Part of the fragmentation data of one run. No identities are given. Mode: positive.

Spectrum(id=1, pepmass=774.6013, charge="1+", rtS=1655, masses=[339.3561,431.1985,478.2605,490.0265,492.1628,504.1445,506.2904,507.0480,508.3494,510.0862,517.9146,522.2904,524.1968,532.3234,536.2289,591.3353,630.2259,632.1032,632.8803,731.0841,731.6304,756.4938], heights=[4,3,23,12,54,100,6,3,7,82,16,24,29,4,14,9,5,16,23,45,14,5])

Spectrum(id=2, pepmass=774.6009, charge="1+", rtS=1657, masses=[338.1473,444.2112,464.0188,478.0169,490.1914,492.1864,496.2676,504.1697,506.2686,508.4459,510.0977,518.1036,522.2361,523.9229,536.2111,589.0672,591.4714,632.1177,632.9176,633.7112,731.1561,756.3638], heights=[4,7,5,19,23,55,4,100,22,4,72,11,16,14,13,5,22,30,13,4,45,8])

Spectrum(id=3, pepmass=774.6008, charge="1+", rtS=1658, masses=[414.2665,450.3017,478.1662,490.2047,492.2176,496.0250,504.1835,506.2260,507.4641,510.1073,518.0790,522.1764,524.2054,536.2145,555.4696,591.3834,631.6164,632.2194,632.8694,633.5317,710.6187,731.2101], heights=[4,7,15,14,49,10,100,10,5,84,4,19,25,14,6,18,5,10,22,8,5,84])

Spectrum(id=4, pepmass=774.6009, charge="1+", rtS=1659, masses=[389.9500,414.2474,463.0129,478.0842,490.1263,492.3193,496.1418,504.1948,510.2003,518.2593,522.0774,523.9460,524.5985,535.8997,536.5361,591.0836,591.9650,631.2698,631.9799,632.7844,633.5045,731.1753], heights=[10,7,9,10,26,44,7,80,100,8,20,9,6,8,6,15,7,9,9,31,13,95])

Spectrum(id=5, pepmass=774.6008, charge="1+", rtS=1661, masses=[445.2148,463.0969,478.5289,490.1336,492.1610,504.1662,506.1730,507.7864,509.1591,510.1639,518.1718,521.7927,522.3550,524.2388,536.0548,591.2768,604.0611,630.3997,632.2180,633.0419,633.5566,731.1966], heights=[5,7,5,14,40,59,17,4,4,58,9,4,7,8,8,30,4,3,53,3,5,100])

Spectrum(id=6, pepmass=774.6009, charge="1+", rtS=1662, masses=[435.9980,478.1324,481.1768,490.0626,490.7877,492.1514,504.1665,506.2433,509.1634,510.1151,518.1107,522.1012,524.2285,536.2610,590.3597,591.1304,631.5256,632.2547,633.2310,651.2308,731.0640,756.4683], heights=[8,18,5,38,5,49,100,16,5,91,29,11,17,8,5,21,10,28,24,7,97,9])

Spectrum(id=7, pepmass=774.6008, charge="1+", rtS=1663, masses=[414.2162,463.0562,478.2776,490.0652,492.3039,504.1802,504.9688,506.1129,508.2460,509.0114,510.2814,518.1291,521.8198,522.3199,524.2151,535.9278,591.3272,630.5374,631.4052,632.3676,633.1269,731.1826], heights=[8,6,15,10,48,100,4,19,5,5,63,19,11,18,35,8,19,10,13,16,21,86])

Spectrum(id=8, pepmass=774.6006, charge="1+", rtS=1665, masses=[383.1536,414.1398,431.1045,445.3807,478.5255,489.1679,489.9753,492.1810,504.1933,505.5322,506.2342,508.1891,510.2006,518.4497,522.1468,524.0649,536.3768,591.4027,632.4164,633.2188,731.0441,731.6151], heights=[4,7,3,5,12,4,9,48,83,4,10,4,55,7,11,16,9,35,39,13,100,38])

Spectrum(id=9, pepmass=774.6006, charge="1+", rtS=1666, masses=[445.1844,447.1916,463.5586,478.1098,480.9930,490.0971,492.2323,504.1536,505.4981,508.7964,510.0714,518.3212,522.1038,524.2308,535.8843,589.4623,591.1613,630.2336,631.5233,632.3251,633.3318,731.1991], heights=[3,4,3,14,5,15,37,82,4,5,45,5,15,17,4,4,13,4,8,46,36,100])

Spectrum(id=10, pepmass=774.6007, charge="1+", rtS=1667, masses=[414.0672,463.1254,478.0807,490.1454,491.3220,492.0441,503.2012,504.1120,506.3361,508.0984,509.8588,510.4175,522.2930,524.1909,536.1765,591.3694,630.2747,631.5365,632.3890,633.2454,633.8430,731.0919], heights=[7,5,7,16,3,27,3,63,7,4,32,33,17,10,9,12,4,5,23,17,4,100])

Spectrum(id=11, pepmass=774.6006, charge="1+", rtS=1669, masses=[463.0990,478.2397,481.2371,490.4807,492.1891,504.2424,506.1302,508.2654,509.3224,510.1747,517.8860,522.1690,524.1838,591.2551,630.3088,631.2407,632.3907,633.2435,651.4542,731.2418,752.1826,764.3976], heights=[4,5,4,4,20,42,8,4,5,58,3,8,14,11,10,4,20,17,15,100,3,3])

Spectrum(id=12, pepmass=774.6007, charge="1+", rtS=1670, masses=[390.1872,461.5541,463.1253,490.1877,492.1804,504.1898,506.3032,508.2401,509.3910,510.1635,517.7750,518.3766,522.2261,524.2863,536.2907,590.6792,591.4838,631.2523,632.3859,633.3761,727.4824,731.1647], heights=[4,4,3,20,29,50,6,8,4,55,6,4,6,13,5,9,7,11,33,15,7,100])

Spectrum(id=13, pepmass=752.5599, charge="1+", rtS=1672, masses=[294.2175,361.0964,392.1238,734.2234], heights=[11,16,100,8])

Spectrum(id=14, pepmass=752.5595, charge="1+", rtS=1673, masses=[294.2177,361.1062,392.1184,734.2373], heights=[11,16,100,8])

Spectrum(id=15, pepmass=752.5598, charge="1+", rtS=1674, masses=[294.2169,361.1151,392.1300,734.2463], heights=[12,15,100,8])

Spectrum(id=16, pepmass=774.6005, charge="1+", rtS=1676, masses=[429.1518,463.0670,478.0123,490.1808,492.1696,504.1694,504.8824,506.1901,509.1346,510.1122,518.2253,522.1807,524.0391,589.9589,591.1120,630.6245,631.2983,632.2682,633.2201,651.2894,730.6307,731.1926], heights=[4,7,7,21,29,43,4,19,6,38,3,9,11,3,7,7,11,38,18,8,5,100])

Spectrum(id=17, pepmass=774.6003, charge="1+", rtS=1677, masses=[413.9925,478.2411,481.2074,490.2944,492.3088,496.0113,504.1170,507.8625,509.0826,510.2673,522.1951,524.1516,535.9949,591.2446,611.0780,630.3274,631.3261,632.4305,633.3481,684.6616,731.1584], heights=[5,7,5,13,12,2,38,2,4,25,11,11,7,6,3,3,7,22,27,2,100])

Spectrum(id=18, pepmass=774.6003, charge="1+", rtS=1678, masses=[463.1487,478.1428,481.2036,488.0566,489.8428,490.3927,492.1721,496.2392,504.1871,506.2055,510.1708,521.6780,522.1904,524.2156,591.2877,630.0123,631.2557,632.2125,633.2347,651.2910,731.2683,756.6879], heights=[11,5,5,4,5,5,35,5,43,10,45,6,6,15,16,3,3,33,19,5,100,5])

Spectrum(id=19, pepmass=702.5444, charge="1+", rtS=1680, masses=[266.1794,313.1644,339.1375,364.1084,390.1016,392.1366,684.2413], heights=[12,4,22,100,34,8,10])

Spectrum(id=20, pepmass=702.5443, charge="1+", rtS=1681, masses=[266.1699,313.1186,339.1429,364.0950,390.0993,392.1229,684.2416], heights=[12,5,20,100,34,7,10])

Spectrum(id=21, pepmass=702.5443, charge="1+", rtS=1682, masses=[266.1945,313.1725,339.1335,364.1061,390.1079,392.1177,684.2452], heights=[12,4,22,100,34,7,10])

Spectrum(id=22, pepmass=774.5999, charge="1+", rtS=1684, masses=[414.1118,463.1289,478.2500,481.0486,490.3470,492.2583,495.9583,504.1920,506.2617,508.1284,509.3434,510.1513,522.0839,524.0925,590.0754,591.2177,630.0100,631.2511,631.7692,632.3361,633.1544,731.1693], heights=[4,2,5,5,4,18,2,30,3,5,3,17,4,7,2,8,2,3,5,33,13,100])

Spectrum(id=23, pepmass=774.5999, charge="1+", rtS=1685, masses=[414.2890,445.0736,462.9828,490.2769,492.1744,504.2108,506.0229,508.1019,509.0702,510.0847,518.2076,522.1418,524.1885,591.3896,630.2384,631.2407,631.8284,632.4331,633.3223,651.2638,730.4877,731.1398], heights=[5,3,4,15,9,28,5,3,5,20,3,5,4,4,5,6,6,21,13,3,3,100])

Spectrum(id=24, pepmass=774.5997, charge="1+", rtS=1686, masses=[414.2090,490.1323,492.3015,504.1845,506.2101,507.9223,508.4702,509.1996,510.1221,523.5711,524.2708,591.2517,629.7212,630.2904,631.2938,631.8321,632.3601,633.3231,684.5928,730.4680,731.1761,755.3779], heights=[4,9,7,24,9,2,4,4,18,4,11,8,2,5,7,3,34,19,2,6,100,2])

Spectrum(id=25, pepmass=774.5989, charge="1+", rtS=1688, masses=[414.1005,463.2120,481.0992,490.3840,492.1941,504.1229,505.1041,506.2376,508.3773,509.2162,510.1777,518.2930,522.1560,524.2639,535.9020,591.3019,629.9397,630.5626,631.1820,632.2625,633.3206,731.1889], heights=[3,4,3,7,4,15,2,5,6,3,11,4,3,4,2,5,3,6,3,26,10,100])

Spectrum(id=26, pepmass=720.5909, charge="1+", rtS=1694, masses=[263.1329,464.2866,478.2545,479.2254,482.2412,510.4174,537.1773,549.5469,577.2915,578.3041,578.9534,579.4738,585.4868,620.5177,636.2409,674.0520,685.3613,701.1174,701.9401,702.6620], heights=[2,13,27,16,100,5,27,2,3,16,8,6,3,5,4,5,2,3,2,5])

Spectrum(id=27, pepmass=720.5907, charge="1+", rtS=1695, masses=[464.3439,478.2256,479.3628,481.1245,482.1531,537.3080,577.6331,578.2626,578.9298,579.5015,599.3916,605.2988,703.0244], heights=[16,27,8,2,100,14,2,16,3,17,3,5,5])

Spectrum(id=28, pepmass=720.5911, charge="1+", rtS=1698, masses=[280.7846,420.7895,464.4642,477.8262,478.3265,479.1071,481.7082,482.2304,485.5511,537.0609,537.5812,539.1187,548.7955,577.2860,578.3160,579.3739,638.4948,642.4451,660.5863,701.1475,702.0114,702.9449], heights=[2,2,7,6,25,26,30,100,6,21,10,2,2,14,39,42,10,2,6,3,8,5])

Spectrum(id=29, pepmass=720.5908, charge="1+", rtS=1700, masses=[450.3078,463.1443,464.0716,478.0692,479.3799,482.1145,482.6879,510.3900,513.3061,537.2581,578.2793,579.2639,590.3239,603.0391,646.4931,675.3231,701.0303,702.7078], heights=[8,4,11,24,15,100,3,5,4,26,38,12,2,2,5,9,3,3])

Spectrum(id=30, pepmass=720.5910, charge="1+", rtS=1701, masses=[229.1149,310.8728,464.0582,478.2424,479.4126,482.1425,510.2440,537.4636,563.4681,575.3204,577.2016,578.2408,579.1631,667.7775,683.8631,701.0894,702.1970,702.8534], heights=[3,2,13,15,4,100,6,10,2,3,6,45,16,3,4,8,4,6])

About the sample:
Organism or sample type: Homo sapiens
Preparation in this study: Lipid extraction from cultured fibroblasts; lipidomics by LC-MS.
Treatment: human cytomegalovirus infection
Material: fibroblast cells
Study: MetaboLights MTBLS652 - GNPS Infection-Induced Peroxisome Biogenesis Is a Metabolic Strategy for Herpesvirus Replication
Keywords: GNPS Metabolomics MetaboLights
